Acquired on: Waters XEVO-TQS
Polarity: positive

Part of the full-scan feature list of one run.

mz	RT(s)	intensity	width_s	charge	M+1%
430.158	799	7.1e6	58	-	-
346.603	799	6.3e6	70	-	-
348.242	799	6.1e6	58	-	-
347.864	799	6.1e6	58	-	-
402.685	799	5.3e6	64	-	-
374.581	799	4.9e6	40	-	-
90.986	801	1.1e7	76	-	-
346.288	801	8.3e6	74	-	-
306.084	801	7.9e6	108	-	-
346.540	801	7.1e6	76	-	-
430.221	801	7.0e6	62	2	63
429.906	801	5.4e6	68	-	-
91.364	801	5.4e6	54	-	-
429.780	801	5.4e6	40	-	-
114.181	801	4.5e6	22	-	-
90.797	803	8.6e6	76	-	-
306.462	803	8.3e6	80	-	-
305.895	803	7.9e6	96	-	-
306.525	803	7.1e6	66	-	-
90.608	803	6.6e6	72	-	-
335.450	803	6.2e6	64	-	-
429.717	803	5.0e6	18	-	-
91.112	805	1.1e7	64	-	-
91.049	805	9.7e6	78	-	-
306.273	805	9.2e6	94	-	-
90.734	805	8.8e6	64	-	-
345.847	805	7.9e6	74	-	-
306.336	805	7.7e6	80	-	-
430.662	805	5.8e6	30	-	-
241.238	805	5.6e6	8	-	-
347.737	805	4.8e6	68	-	-
91.238	807	1.0e7	88	-	-
346.414	807	9.2e6	64	-	-
90.860	807	9.1e6	78	-	-
91.301	807	8.6e6	78	-	-
346.477	807	8.1e6	78	-	-
430.347	807	6.9e6	66	-	-
348.494	807	6.6e6	50	-	-
430.284	807	6.4e6	66	2	61
348.116	807	6.2e6	66	-	-
113.866	807	5.9e6	26	-	-
240.986	807	5.7e6	46	-	-
212.375	807	4.9e6	24	-	-
241.301	807	4.9e6	34	-	-
326.123	809	1.3e7	72	-	-
345.784	809	6.8e6	68	-	-
347.989	809	5.6e6	52	-	-
430.599	809	5.2e6	56	-	-
241.175	811	5.1e6	62	-	-
306.147	813	8.5e6	90	-	-
268.589	813	8.2e6	78	-	-
305.958	813	7.6e6	104	-	-
305.832	815	9.3e6	82	-	-
429.969	817	6.4e6	100	-	-
331.543	819	2.2e7	68	-	-
305.706	819	1.4e7	80	2	64
370.674	829	5.3e6	26	-	-
268.715	831	5.7e6	56	-	-
368.910	831	4.8e6	14	-	-
340.743	833	5.2e6	24	-	-
148.909	833	5.2e6	10	-	-
340.617	833	4.9e6	16	-	-
428.393	835	5.8e6	62	-	-
429.780	835	4.6e6	14	-	-
429.717	839	4.9e6	30	-	-
149.224	839	4.6e6	22	-	-
308.038	841	4.6e6	22	-	-
362.924	841	4.3e6	12	-	-
341.184	843	5.6e6	22	-	-
112.668	845	4.6e6	52	-	-
402.496	847	3.9e6	12	-	-
279.869	851	4.1e6	8	-	-
414.342	853	4.7e6	20	-	-
400.353	855	4.6e6	16	-	-
113.866	855	4.5e6	14	-	-
488.819	857	5.1e6	10	-	-
112.920	857	4.9e6	48	-	-
112.605	857	4.4e6	22	-	-
112.983	859	5.9e6	30	-	-
340.617	859	4.2e6	22	-	-
308.101	859	4.1e6	22	-	-
251.132	859	3.8e6	10	-	-
341.247	863	4.3e6	22	-	-
368.847	863	4.0e6	10	-	-
280.373	865	4.6e6	24	-	-
460.087	865	4.2e6	14	-	-
112.542	867	4.2e6	10	-	-
459.961	871	4.4e6	12	-	-
250.754	873	4.5e6	10	-	-
370.548	873	4.3e6	36	-	-
340.680	877	5.1e6	34	-	-
306.210	879	5.0e6	16	-	-
307.723	881	4.2e6	14	-	-
90.986	883	4.0e6	14	-	-
